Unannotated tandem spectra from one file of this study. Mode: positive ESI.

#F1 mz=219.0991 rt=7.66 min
{205.0120, 100}
{219.0990, 65}
{187.0010, 25}
{190.9960, 16}
{175.0010, 13}
{201.0470, 10}
{173.0480, 9}
{156.9900, 7}
{191.0580, 6}
{84.9597, 6}
{173.0110, 4}
{161.0110, 4}
{172.9840, 3}
{189.0140, 3}

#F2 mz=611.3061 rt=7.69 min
{173.1280, 100}
{497.2270, 37}
{201.1230, 30}
{508.2370, 15}
{101.0710, 14}
{277.0980, 7}
{259.0890, 6}
{128.1070, 6}
{173.1620, 6}
{86.0962, 5}
{148.0600, 5}
{276.1200, 5}
{258.1030, 4}
{240.1330, 4}

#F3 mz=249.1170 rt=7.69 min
{249.1160, 100}
{227.1040, 12}
{205.0910, 5}
{183.0780, 4}
{233.0700, 3}
{161.0640, 3}
{220.9040, 2}
{189.0420, 1}
{202.8950, 1}
{174.8990, 1}
{192.9100, 1}
{234.9550, 1}
{84.9592, 1}
{207.0520, 1}

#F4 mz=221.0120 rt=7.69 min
{90.9766, 100}
{211.0270, 92}
{84.9596, 41}
{207.0120, 33}
{56.9651, 27}
{122.0570, 13}
{206.9270, 11}
{151.0070, 10}
{193.0190, 10}
{169.0170, 9}
{203.1060, 9}
{193.0860, 8}
{163.0050, 6}
{161.0130, 6}

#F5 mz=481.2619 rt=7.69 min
{481.2620, 100}
{419.8580, 1}
{280.8770, 1}
{253.9970, 1}

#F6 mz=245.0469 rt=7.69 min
{231.0260, 100}
{91.0542, 32}
{213.0220, 22}
{84.9596, 16}
{212.9460, 15}
{213.0450, 12}
{229.0180, 8}
{183.9130, 6}
{230.9530, 6}
{72.9373, 5}
{195.0340, 5}
{218.8670, 5}
{217.9550, 4}
{211.0060, 4}

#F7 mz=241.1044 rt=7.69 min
{105.0330, 100}
{226.9980, 29}
{208.9890, 19}
{212.9840, 11}
{106.0370, 7}
{194.9730, 6}
{81.0335, 3}
{241.1050, 3}
{229.0000, 3}
{183.9120, 2}
{195.0510, 2}

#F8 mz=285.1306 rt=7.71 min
{285.1270, 100}
{84.9595, 41}
{197.0780, 33}
{256.8820, 29}
{123.0420, 24}
{211.0940, 19}
{238.8730, 18}
{137.0580, 16}
{80.9480, 14}
{131.0680, 12}
{271.0780, 10}
{242.9300, 9}
{282.1260, 7}
{218.0170, 7}

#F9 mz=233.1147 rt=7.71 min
{201.0470, 100}
{233.1170, 92}
{173.0480, 84}
{219.0220, 82}
{205.0100, 44}
{84.9599, 33}
{189.0160, 28}
{191.0590, 24}
{155.0380, 23}
{175.0010, 15}
{158.9280, 14}
{187.0020, 12}
{171.0060, 11}
{99.0804, 10}

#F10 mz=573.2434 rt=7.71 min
{120.0810, 100}
{435.1870, 85}
{249.1230, 54}
{277.1190, 31}
{435.6890, 30}
{183.1490, 26}
{211.1450, 12}
{102.0550, 9}
{252.0950, 9}
{186.0930, 8}
{403.1900, 8}
{504.2800, 7}
{560.1590, 7}
{433.2390, 6}

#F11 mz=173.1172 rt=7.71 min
{159.0130, 100}
{80.9450, 8}
{130.9820, 7}
{156.9970, 7}
{141.0030, 7}
{144.9970, 5}
{116.9660, 5}
{112.9710, 4}
{98.9554, 4}
{96.9628, 3}
{159.0360, 2}
{160.0140, 2}
{159.9840, 2}

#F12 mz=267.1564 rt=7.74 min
{267.1580, 100}
{193.0830, 55}
{253.0580, 10}
{84.9597, 5}
{130.0660, 4}
{169.0450, 3}
{209.0770, 3}
{197.0820, 3}
{90.9766, 2}
{249.1140, 2}
{221.1240, 2}
{178.8940, 2}
{235.0950, 2}
{123.0400, 2}

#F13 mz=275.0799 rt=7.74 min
{130.0650, 100}
{247.0490, 42}
{229.0380, 34}
{215.0590, 22}
{131.0720, 11}
{56.9649, 11}
{232.0030, 10}
{84.9593, 10}
{242.9280, 9}
{260.9340, 8}
{233.0690, 8}
{260.8940, 7}
{158.0610, 6}
{187.0200, 6}

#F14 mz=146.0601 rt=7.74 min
{146.0600, 100}
{118.0650, 43}
{65.6614, 9}
{84.5505, 9}
{50.6147, 8}

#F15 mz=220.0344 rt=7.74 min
{220.0340, 100}
{206.0120, 50}
{90.9767, 15}
{130.0650, 13}
{84.9592, 7}
{205.0110, 6}
{188.0010, 5}
{191.9730, 4}

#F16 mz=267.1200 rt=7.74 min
{193.0830, 100}
{197.0130, 51}
{105.0340, 50}
{179.0010, 32}
{253.9930, 16}
{209.0800, 12}
{215.0230, 12}
{249.1150, 11}
{84.9597, 10}
{235.0010, 10}
{182.9730, 9}
{253.0080, 8}
{197.0800, 8}
{210.9920, 8}

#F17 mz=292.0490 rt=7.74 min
{260.0230, 100}
{250.0390, 88}
{84.9598, 36}
{232.0280, 29}
{268.0480, 24}
{278.0340, 22}
{234.0440, 18}
{72.9597, 15}
{56.9651, 14}
{202.0160, 10}
{216.0340, 8}
{214.0200, 7}
{220.0290, 7}
{261.8890, 6}

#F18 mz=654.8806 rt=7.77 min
{302.5660, 100}
{86.0959, 73}
{215.9540, 71}
{110.0710, 67}
{64.1427, 65}
{135.7360, 57}
{64.3657, 54}

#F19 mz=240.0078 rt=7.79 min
{105.0330, 100}
{225.9920, 22}
{55.9346, 10}
{165.9710, 6}
{211.9870, 6}
{193.9780, 5}
{94.0412, 4}
{198.0170, 4}
{180.0060, 4}
{167.9860, 3}

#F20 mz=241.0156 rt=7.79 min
{105.0330, 100}
{226.9990, 28}
{208.9890, 26}
{212.9850, 10}
{194.9730, 9}
{106.0370, 6}
{81.0336, 3}
{195.0490, 3}

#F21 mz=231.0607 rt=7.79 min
{105.0330, 100}
{217.0450, 48}
{199.0340, 10}
{198.9720, 2}

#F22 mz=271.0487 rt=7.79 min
{197.0120, 100}
{179.0010, 60}
{225.0060, 35}
{215.0230, 19}
{160.9910, 17}
{105.0330, 16}
{243.0140, 13}
{84.9599, 12}
{197.0730, 9}
{225.9910, 9}
{256.9070, 5}
{211.0290, 5}
{239.0230, 3}
{244.0000, 3}

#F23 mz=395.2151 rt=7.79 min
{395.2150, 100}
{267.1680, 12}

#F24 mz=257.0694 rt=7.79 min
{242.9290, 100}
{197.0120, 36}
{84.9594, 24}
{210.9680, 21}
{224.9190, 19}
{216.9140, 17}
{179.0020, 17}
{200.9190, 15}
{214.9360, 10}
{182.9080, 9}
{224.9840, 9}
{234.9240, 8}
{186.9400, 8}
{198.9030, 7}

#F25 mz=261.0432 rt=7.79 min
{247.0260, 100}
{84.9597, 54}
{160.9760, 45}
{105.0330, 33}
{205.0760, 31}
{114.9710, 27}
{201.0450, 25}
{178.9870, 23}
{132.9810, 22}
{187.0650, 20}
{233.0700, 20}
{175.0630, 19}
{56.9649, 18}
{229.0160, 14}

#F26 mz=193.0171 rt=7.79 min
{179.0010, 100}
{160.9910, 31}
{56.9650, 15}
{132.9560, 8}
{116.9610, 6}
{147.9840, 5}
{165.9940, 5}
{72.9371, 4}
{178.9700, 4}
{160.9550, 4}
{84.9587, 3}
{146.9670, 3}
{179.0310, 2}

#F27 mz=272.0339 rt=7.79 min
{105.0330, 100}
{225.9910, 67}
{244.0020, 21}
{58.0653, 21}
{240.0070, 18}
{257.9040, 16}
{258.9000, 11}
{203.8830, 9}
{123.1170, 8}
{55.9344, 8}
{165.9710, 7}
{201.9140, 6}
{216.8900, 5}
{84.9594, 5}

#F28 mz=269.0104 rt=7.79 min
{251.1580, 100}
{139.0730, 13}
{105.0330, 11}
{240.9090, 10}
{236.9920, 9}
{222.8980, 9}
{181.0830, 9}
{84.9593, 9}
{254.9980, 8}
{223.1620, 7}
{80.9476, 7}
{123.0420, 6}
{182.9750, 5}
{123.0800, 5}

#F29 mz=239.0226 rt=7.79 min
{225.0480, 100}
{197.0110, 87}
{194.9740, 81}
{134.0960, 54}
{224.9800, 49}
{84.9597, 40}
{207.0140, 39}
{227.0240, 32}
{179.0030, 30}
{212.9850, 18}
{105.0340, 16}
{207.1000, 14}
{90.9769, 13}
{121.0840, 13}

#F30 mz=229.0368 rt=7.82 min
{197.0120, 100}
{201.0040, 58}
{179.0010, 51}
{196.9740, 40}
{105.0330, 39}
{215.0620, 31}
{182.9950, 24}
{160.9910, 15}
{219.0160, 13}
{197.0440, 13}
{215.0200, 12}
{214.9830, 12}
{211.0280, 9}
{224.9690, 8}

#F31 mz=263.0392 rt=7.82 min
{249.0230, 100}
{105.0330, 39}
{231.0130, 26}
{80.9450, 12}
{116.9660, 10}
{98.9556, 4}
{248.9070, 4}
{144.9970, 3}
{84.9595, 3}
{174.9000, 3}
{191.9880, 3}
{192.9100, 3}
{130.9810, 3}

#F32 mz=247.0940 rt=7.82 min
{247.0920, 100}
{232.9280, 75}
{158.9280, 40}
{84.9594, 39}
{105.0330, 25}
{186.9220, 18}
{214.9180, 18}
{204.9330, 16}
{211.0950, 16}
{176.9380, 14}
{200.9680, 13}
{167.0450, 12}
{229.0830, 11}
{219.0230, 11}

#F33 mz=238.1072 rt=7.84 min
{120.0810, 100}
{192.1020, 50}
{224.0640, 38}
{166.0870, 11}
{105.0340, 8}
{197.0120, 7}
{139.0720, 6}
{208.0680, 5}
{84.9596, 4}
{179.0000, 4}
{73.0462, 4}
{91.0565, 4}
{165.9710, 4}
{215.0200, 3}

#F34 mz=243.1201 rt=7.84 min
{197.0130, 100}
{196.9750, 87}
{105.0330, 56}
{179.0010, 47}
{214.9850, 32}
{224.9680, 31}
{228.9960, 19}
{215.0240, 15}
{160.9910, 14}
{211.0290, 12}
{206.9600, 10}
{208.9730, 7}
{210.9910, 7}
{201.0050, 7}

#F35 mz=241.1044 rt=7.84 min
{241.1040, 100}
{105.0330, 2}
{208.9900, 1}
{226.9990, 1}

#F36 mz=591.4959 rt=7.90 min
{591.4970, 100}
{111.9190, 4}
{50.7823, 4}

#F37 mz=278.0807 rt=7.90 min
{218.0790, 100}
{246.0560, 95}
{72.9372, 65}
{55.9347, 53}
{90.9477, 53}
{264.0650, 46}
{128.9640, 38}
{214.0290, 35}
{113.9770, 33}
{200.0680, 33}
{80.9481, 32}
{236.0890, 31}
{232.9280, 29}
{228.0450, 28}

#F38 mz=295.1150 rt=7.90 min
{295.1170, 100}
{90.9766, 48}
{248.9020, 44}
{208.8840, 30}
{236.8790, 27}
{158.9640, 24}
{174.9000, 24}
{84.9598, 21}
{268.9030, 21}
{250.8950, 21}
{190.8730, 19}
{226.8940, 19}
{218.8680, 16}
{281.9120, 16}

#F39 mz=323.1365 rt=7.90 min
{323.1400, 100}
{156.0420, 46}
{146.0940, 34}
{208.8830, 25}
{218.8700, 17}
{308.9300, 15}
{190.8720, 10}
{124.1120, 9}
{178.0830, 9}
{206.8680, 7}
{276.8750, 7}
{248.8790, 6}
{72.9370, 5}
{224.8800, 5}

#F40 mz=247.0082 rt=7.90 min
{215.0360, 100}
{233.0460, 58}
{247.0080, 41}
{232.9290, 37}
{216.9970, 21}
{158.9280, 18}
{84.9597, 14}
{202.9820, 14}
{151.0210, 13}
{204.9320, 9}
{214.9170, 9}
{186.9220, 7}
{197.0250, 7}
{72.9371, 7}

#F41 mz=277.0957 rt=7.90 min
{217.0750, 100}
{199.0640, 31}
{235.0850, 27}
{262.9330, 14}
{235.1660, 10}
{181.0530, 7}
{208.8830, 6}
{277.0940, 5}
{236.8780, 4}
{244.9210, 4}
{231.0930, 4}
{262.9850, 3}
{84.9600, 3}
{234.9340, 3}

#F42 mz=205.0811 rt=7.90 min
{205.0810, 100}
{190.9960, 44}
{177.9560, 11}
{191.9710, 9}
{172.9860, 9}
{145.9660, 6}
{163.9770, 4}
{84.9596, 4}
{187.0000, 4}
{127.9560, 3}
{176.9810, 3}
{159.9460, 3}
{149.0230, 2}
{177.0430, 2}

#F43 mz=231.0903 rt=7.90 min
{217.0750, 100}
{199.0640, 41}
{181.0540, 10}
{231.0900, 4}
{217.0370, 3}
{56.9650, 3}

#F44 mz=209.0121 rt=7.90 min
{195.0010, 100}
{56.9651, 43}
{84.9598, 40}
{176.9830, 17}
{151.0050, 17}
{169.0170, 17}
{132.9960, 10}
{162.9930, 10}
{181.0360, 7}
{191.1060, 7}
{191.0700, 5}
{131.0010, 5}
{105.0340, 5}
{195.0560, 4}

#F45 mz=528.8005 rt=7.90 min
{229.1550, 100}
{215.1390, 40}
{86.0964, 30}
{197.1290, 26}
{129.1020, 24}
{101.0710, 23}
{84.0443, 18}
{353.1810, 16}
{84.0808, 15}
{225.1230, 12}
{230.1590, 8}
{398.7330, 8}
{316.1860, 8}
{240.1430, 7}

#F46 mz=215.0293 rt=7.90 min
{201.0130, 100}
{215.0280, 17}
{201.0970, 11}
{187.0270, 7}
{183.0000, 5}
{213.0330, 4}
{158.9280, 4}
{84.9595, 4}
{183.0850, 3}
{182.9020, 3}
{175.0340, 2}
{174.9900, 2}
{200.9480, 2}
{186.9320, 2}

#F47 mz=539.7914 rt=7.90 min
{539.7920, 100}
{530.7780, 21}
{531.2840, 18}
{229.1530, 16}
{215.1380, 12}
{86.0961, 8}
{84.0434, 6}
{475.2690, 5}
{156.0050, 5}
{135.9610, 4}
{127.0650, 4}

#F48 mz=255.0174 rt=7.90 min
{213.0070, 100}
{194.9960, 91}
{240.9360, 20}
{176.9860, 19}
{84.9597, 14}
{222.9900, 10}
{56.9649, 10}
{227.0230, 9}
{241.0000, 9}
{241.0410, 8}
{208.9730, 7}
{165.9710, 6}
{211.9790, 6}
{158.0600, 6}

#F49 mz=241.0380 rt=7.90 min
{194.9970, 100}
{176.9860, 59}
{213.0060, 29}
{227.0130, 28}
{105.0330, 20}
{229.8180, 10}
{132.9970, 9}
{239.2570, 8}

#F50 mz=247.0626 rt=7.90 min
{215.0360, 100}
{233.0460, 58}
{232.9290, 24}
{216.9980, 19}
{151.0210, 15}
{202.9820, 12}
{158.9280, 11}
{84.9598, 11}
{197.0250, 8}
{72.9370, 7}
{201.0980, 7}
{214.9200, 6}
{204.9310, 6}
{70.9578, 5}

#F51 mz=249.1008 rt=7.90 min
{217.0750, 100}
{199.0640, 33}
{235.0870, 27}
{215.0210, 19}
{220.9070, 18}
{187.0260, 17}
{158.9950, 12}
{174.9000, 11}
{174.9900, 11}
{202.8970, 10}
{84.9598, 9}
{234.9580, 8}
{192.9120, 8}
{181.0540, 7}

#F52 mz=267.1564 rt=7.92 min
{223.0650, 100}
{193.0850, 54}
{241.0740, 32}
{84.9595, 32}
{235.0930, 26}
{123.0420, 14}
{249.1080, 13}
{205.0550, 13}
{253.0730, 13}
{209.0790, 13}
{80.9472, 12}
{90.9764, 11}
{178.8950, 10}

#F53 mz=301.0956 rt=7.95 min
{239.0950, 100}
{241.0740, 45}
{175.0870, 25}
{283.0860, 25}
{221.0860, 24}
{257.1070, 23}
{223.0640, 17}
{158.0590, 14}
{272.8550, 13}
{156.1030, 13}
{259.0840, 13}
{254.8410, 12}
{286.9360, 11}
{255.1490, 10}

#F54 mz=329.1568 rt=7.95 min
{329.1570, 100}
{98.9844, 25}
{311.0840, 11}
{255.1180, 10}
{315.8840, 10}
{285.1050, 7}
{269.0750, 6}

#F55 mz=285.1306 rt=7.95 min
{285.1290, 100}
{84.9599, 14}
{256.8830, 12}
{197.0780, 7}
{238.8710, 6}
{80.9474, 6}
{123.0410, 5}
{242.9300, 4}
{90.9753, 3}
{137.0570, 2}
{83.0092, 2}

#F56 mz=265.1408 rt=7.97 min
{232.9290, 100}
{84.9596, 89}
{237.9080, 71}
{190.1210, 50}
{220.9960, 37}
{158.9280, 35}
{251.9240, 35}
{191.0690, 34}
{202.9860, 28}
{207.1010, 26}
{251.0110, 25}
{214.9170, 24}
{250.9460, 20}
{208.8840, 18}

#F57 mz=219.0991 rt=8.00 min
{205.0120, 100}
{187.0010, 22}
{190.9960, 16}
{175.0010, 14}
{173.0480, 10}
{201.0480, 8}
{191.0570, 7}
{156.9910, 6}
{219.1010, 5}
{84.9595, 4}
{161.0100, 4}
{172.9860, 4}
{173.0110, 4}
{189.0160, 3}

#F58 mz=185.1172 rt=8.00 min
{185.1150, 100}
{121.1010, 89}
{139.1120, 89}
{107.0850, 80}
{106.9640, 77}
{152.9690, 64}
{88.9528, 60}
{167.1060, 56}
{104.9480, 42}
{134.9580, 25}
{93.0693, 19}
{149.0960, 16}
{91.9407, 16}
{95.0860, 15}

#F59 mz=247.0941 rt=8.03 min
{232.9280, 100}
{158.9280, 51}
{84.9597, 39}
{247.0910, 35}
{204.9340, 24}
{186.9230, 24}
{214.9170, 23}
{176.9370, 19}
{184.9120, 10}
{219.0260, 9}
{189.0180, 7}
{218.9520, 7}
{233.0420, 6}
{222.9420, 6}

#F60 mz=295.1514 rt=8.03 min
{90.9766, 100}
{248.9020, 87}
{236.8780, 70}
{250.8930, 64}
{84.9595, 56}
{208.8810, 54}
{158.9650, 51}
{174.9000, 50}
{268.9060, 39}
{190.8730, 37}
{281.9130, 34}
{254.8890, 34}
{226.8950, 31}
{266.9090, 30}

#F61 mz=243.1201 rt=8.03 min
{243.1220, 100}
{169.0600, 16}
{84.9599, 14}
{229.0050, 14}
{228.9190, 12}
{184.9130, 10}
{229.0780, 7}
{168.0570, 6}
{200.9220, 6}
{182.9090, 6}
{214.9310, 6}
{210.9490, 6}
{183.9110, 5}
{196.9220, 5}

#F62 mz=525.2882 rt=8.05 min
{525.2880, 100}
{525.6590, 1}
{524.9170, 1}
{524.9920, 1}
{525.5810, 1}

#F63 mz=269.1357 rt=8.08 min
{269.1360, 100}
{211.0640, 91}
{255.0530, 72}
{193.0530, 28}
{152.0520, 18}
{84.9593, 18}
{237.0410, 17}
{229.0730, 17}
{240.9080, 14}
{222.8980, 13}
{139.0720, 12}
{181.0840, 9}
{56.9649, 8}
{209.1150, 7}

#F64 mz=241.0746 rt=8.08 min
{209.1150, 100}
{229.0010, 75}
{183.9120, 68}
{227.0170, 53}
{199.0630, 50}
{223.0630, 48}
{105.0340, 41}
{217.0750, 35}
{227.0600, 31}
{226.9240, 28}
{227.9370, 26}
{181.0520, 26}
{201.9220, 25}
{84.9594, 19}

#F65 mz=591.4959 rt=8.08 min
{591.4950, 100}
{69.3977, 4}
{223.4360, 4}

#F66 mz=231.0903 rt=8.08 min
{84.9597, 100}
{231.0890, 96}
{217.0330, 54}
{201.0800, 51}
{203.0940, 38}
{181.0860, 35}
{199.0240, 29}
{192.9100, 23}
{203.0180, 19}
{174.9000, 17}
{135.0810, 16}
{202.9620, 15}
{153.0920, 14}
{219.0900, 14}

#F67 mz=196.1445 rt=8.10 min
{196.1440, 100}
{149.9610, 92}
{105.9350, 71}
{117.9350, 24}
{131.9500, 21}
{89.9400, 17}
{163.9770, 14}
{167.9720, 13}
{71.9292, 12}
{72.9373, 11}
{55.9348, 8}
{118.9420, 8}
{123.9450, 7}
{139.0740, 6}

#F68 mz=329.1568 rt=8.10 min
{329.1550, 100}
{197.0780, 28}
{98.9848, 23}
{123.0420, 16}
{183.0630, 16}
{181.0840, 13}
{137.0580, 10}
{255.1200, 7}
{86.0965, 6}
{297.8720, 6}
{315.8790, 5}
{100.9380, 5}
{144.9010, 4}
{138.0650, 4}

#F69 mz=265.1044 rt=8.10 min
{232.9280, 100}
{84.9595, 81}
{220.9960, 51}
{237.9090, 46}
{193.1200, 36}
{202.9870, 31}
{158.9270, 30}
{214.9180, 29}
{207.1000, 27}
{194.9080, 26}
{204.9320, 21}
{186.9250, 21}
{135.0020, 20}
{222.8980, 19}

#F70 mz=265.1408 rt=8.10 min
{232.9280, 100}
{84.9596, 86}
{237.9080, 71}
{220.9960, 41}
{193.1200, 36}
{214.9200, 32}
{219.8990, 27}
{202.9850, 27}
{158.9280, 27}
{176.9020, 22}
{250.9430, 22}
{251.9230, 19}
{194.9130, 18}
{207.0980, 17}

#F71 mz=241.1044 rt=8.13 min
{209.1150, 100}
{177.0890, 38}
{229.0020, 28}
{183.9120, 24}
{197.0500, 20}
{227.0670, 19}
{227.0130, 15}
{56.9650, 14}
{105.0330, 11}
{201.9220, 9}
{84.9599, 8}
{226.9190, 8}
{223.0270, 7}
{226.9580, 6}

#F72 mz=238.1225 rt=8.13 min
{238.1240, 100}
{118.0650, 22}
{224.0640, 20}
{145.0880, 4}
{144.0820, 3}
{84.9598, 3}
{73.0469, 3}
{208.0700, 3}
{139.0720, 3}
{130.0660, 2}
{122.0570, 2}
{225.0450, 2}
{208.0320, 2}
{107.0520, 1}

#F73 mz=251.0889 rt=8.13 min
{251.0870, 100}
{206.9800, 18}
{236.9940, 13}
{188.9690, 9}
{84.9596, 8}
{193.0830, 8}
{218.9790, 8}
{233.0770, 7}
{163.1100, 7}
{98.9842, 6}
{232.9280, 4}
{237.0760, 4}
{205.1230, 3}
{219.0570, 3}

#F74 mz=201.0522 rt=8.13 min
{173.0490, 100}
{191.0590, 31}
{84.9597, 29}
{155.0380, 20}
{159.0130, 15}
{100.9910, 13}
{154.9650, 11}
{99.0802, 10}
{108.9590, 9}
{187.0190, 9}
{56.9652, 8}
{115.0070, 5}
{106.9440, 5}
{136.9530, 4}

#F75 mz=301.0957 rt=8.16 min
{259.0850, 100}
{241.0740, 67}
{239.0950, 29}
{223.0640, 23}
{257.1070, 14}
{199.0640, 13}
{283.0900, 8}
{221.0850, 7}
{277.0950, 6}
{286.9340, 5}
{181.0530, 4}
{265.0750, 3}
{217.0740, 3}
{193.0520, 3}

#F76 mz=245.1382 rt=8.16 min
{245.1410, 100}
{121.1010, 37}
{183.9120, 34}
{227.1280, 28}
{163.1120, 27}
{84.9597, 22}
{139.1120, 21}
{212.9470, 20}
{231.0520, 15}
{217.9550, 14}
{135.1170, 14}
{185.1150, 14}
{201.9220, 13}
{230.9570, 11}

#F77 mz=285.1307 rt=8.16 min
{285.1300, 100}
{84.9597, 2}
{256.8830, 1}
{243.1090, 1}
{267.1200, 1}
{197.0770, 1}
{80.9475, 1}
{271.0260, 1}
{253.0130, 1}
{238.8710, 1}
{242.9300, 1}
{253.0730, 1}
{223.1300, 1}

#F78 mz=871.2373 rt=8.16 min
{110.0710, 100}
{70.0654, 74}
{84.0806, 56}
{86.0969, 49}
{218.9250, 39}
{582.2950, 37}
{392.4150, 36}
{770.5880, 35}
{129.1040, 32}

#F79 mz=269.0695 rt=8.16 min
{211.0640, 100}
{255.0530, 99}
{193.0540, 29}
{229.0760, 22}
{237.0420, 17}
{222.8990, 10}
{152.0520, 10}
{240.9100, 8}
{56.9649, 7}
{181.0830, 6}
{123.0430, 6}
{84.9596, 6}
{139.0730, 4}
{225.0790, 4}

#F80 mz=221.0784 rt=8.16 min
{221.0770, 100}
{90.9767, 28}
{207.0130, 6}
{84.9590, 5}
{122.0570, 3}
{206.9270, 3}
{163.0060, 2}
{192.9970, 2}
{175.0050, 2}
{188.9200, 1}
{160.9250, 1}
{81.0690, 1}

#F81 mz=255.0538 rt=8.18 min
{241.0360, 100}
{197.0480, 44}
{56.9650, 28}
{240.9440, 27}
{84.9596, 22}
{223.0240, 20}
{179.0380, 17}
{211.0640, 13}
{215.0580, 12}
{205.0170, 9}
{238.9850, 6}
{212.9420, 6}
{225.0390, 5}
{198.9270, 4}

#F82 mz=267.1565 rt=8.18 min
{267.1570, 100}
{84.9599, 9}
{166.0880, 9}
{193.0830, 7}
{74.0598, 6}
{253.9240, 5}
{186.9990, 5}
{90.9764, 5}
{249.1110, 3}
{196.9030, 3}
{226.8970, 3}
{190.7800, 3}
{249.0430, 3}

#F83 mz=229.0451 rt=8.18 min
{229.0460, 100}
{215.0610, 20}
{185.0560, 16}
{84.9600, 16}
{204.9410, 7}
{186.9310, 6}
{201.0070, 5}
{197.0470, 4}
{169.9250, 4}
{182.9430, 4}
{196.9610, 4}
{205.0290, 4}

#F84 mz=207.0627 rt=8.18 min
{207.0630, 100}
{84.9594, 19}
{192.9740, 17}
{178.9580, 14}
{146.9670, 13}
{146.9960, 12}
{174.9920, 12}
{128.9570, 10}
{160.9480, 6}
{100.9910, 5}
{128.9860, 5}
{99.0807, 5}
{189.1270, 4}

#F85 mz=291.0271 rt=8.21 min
{291.0270, 100}
{277.0740, 21}
{125.9360, 14}
{211.0700, 13}
{259.0630, 10}
{218.8670, 4}
{56.9652, 2}
{217.0540, 2}
{276.9480, 2}
{188.0810, 2}
{216.0960, 2}
{208.8830, 2}
{84.9594, 2}
{233.0890, 1}

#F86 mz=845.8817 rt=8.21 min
{86.0963, 100}
{110.0710, 81}
{201.0850, 62}
{102.0540, 60}
{129.1000, 44}
{537.3290, 43}
{84.0804, 41}
{400.3120, 40}
{438.7090, 38}

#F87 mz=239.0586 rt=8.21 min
{225.0480, 100}
{84.9597, 45}
{211.0640, 38}
{224.9700, 32}
{227.0190, 25}
{207.1010, 14}
{179.0680, 13}
{197.0160, 12}
{90.9758, 10}
{73.0464, 8}
{165.0890, 7}
{209.0190, 7}
{209.0660, 7}
{221.1180, 7}

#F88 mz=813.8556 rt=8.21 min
{184.0750, 100}
{124.9990, 16}
{385.2330, 15}
{95.9851, 13}

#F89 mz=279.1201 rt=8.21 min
{279.1190, 100}
{149.0230, 42}
{232.9280, 22}
{80.9480, 13}
{84.9593, 8}
{113.0590, 7}
{250.9370, 6}
{158.9270, 6}
{214.9170, 5}
{208.8820, 5}
{186.9230, 5}
{264.8740, 5}
{175.0690, 3}
{204.9310, 3}

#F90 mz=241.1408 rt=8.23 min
{209.1150, 100}
{241.1420, 55}
{177.0890, 39}
{183.9130, 37}
{229.0010, 25}
{197.0480, 21}
{227.0570, 21}
{227.9360, 18}
{227.0190, 15}
{201.9220, 15}
{105.0330, 13}
{56.9649, 13}
{226.9190, 8}
{223.0270, 8}

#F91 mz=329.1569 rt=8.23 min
{329.1570, 100}
{98.9837, 12}
{123.0420, 7}
{255.1210, 7}
{197.0780, 6}
{315.8850, 6}
{229.0790, 5}
{181.0820, 5}
{84.9601, 4}
{183.0620, 4}
{107.0490, 3}
{137.0560, 3}
{157.9590, 3}
